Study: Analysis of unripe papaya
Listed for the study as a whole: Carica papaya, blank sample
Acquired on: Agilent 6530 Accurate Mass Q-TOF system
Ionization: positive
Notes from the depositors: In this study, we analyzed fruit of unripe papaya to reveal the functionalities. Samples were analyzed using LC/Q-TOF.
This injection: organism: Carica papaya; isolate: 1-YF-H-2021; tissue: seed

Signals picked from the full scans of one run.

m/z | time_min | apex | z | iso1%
236.219 | 29.78 | 2.4e3 | - | -
450.329 | 29.80 | 1.5e3 | - | -
284.184 | 29.83 | 2.4e3 | - | -
149.058 | 29.84 | 3.4e3 | - | -
836.591 | 29.85 | 1.6e3 | 1 | 62
418.800 | 29.85 | 1.6e3 | - | -
419.309 | 29.86 | 1.2e3 | - | -
197.095 | 29.87 | 1.6e3 | - | -
284.188 | 29.88 | 1.6e3 | - | -
228.194 | 29.89 | 1.8e3 | - | -
270.170 | 29.90 | 1.3e3 | - | -
261.108 | 29.91 | 3.4e3 | - | -
111.009 | 29.95 | 1.3e3 | - | -
396.786 | 29.95 | 2.2e3 | - | -
471.336 | 29.96 | 1.5e3 | 1 | 23
792.561 | 29.96 | 3.5e3 | 1 | 53
141.957 | 29.98 | 1.8e3 | - | -
406.302 | 29.98 | 1.5e3 | - | -
279.157 | 29.99 | 1.2e3 | - | -
168.049 | 30.00 | 2.0e3 | - | -
199.167 | 30.03 | 1.5e3 | - | -
149.023 | 30.03 | 1.3e3 | - | -
279.157 | 30.05 | 1.3e3 | - | -
304.297 | 30.06 | 1.5e3 | - | -
383.285 | 30.07 | 3.6e3 | 2 | 40
750.542 | 30.07 | 1.2e3 | - | -
237.182 | 30.07 | 1.4e3 | - | -
437.370 | 30.08 | 1.2e3 | - | -
286.236 | 30.09 | 1.2e3 | - | -
228.195 | 30.11 | 1.7e3 | - | -
355.224 | 30.12 | 1.5e3 | - | -
383.290 | 30.12 | 1.6e3 | - | -
405.292 | 30.13 | 4.0e3 | - | -
706.514 | 30.13 | 1.2e3 | - | -
172.095 | 30.14 | 1.3e3 | - | -
705.514 | 30.14 | 3.7e3 | - | -
229.141 | 30.18 | 3.0e3 | - | -
59.052 | 30.24 | 1.2e3 | - | -
471.336 | 30.24 | 1.2e3 | - | -
386.192 | 30.25 | 1.4e3 | - | -
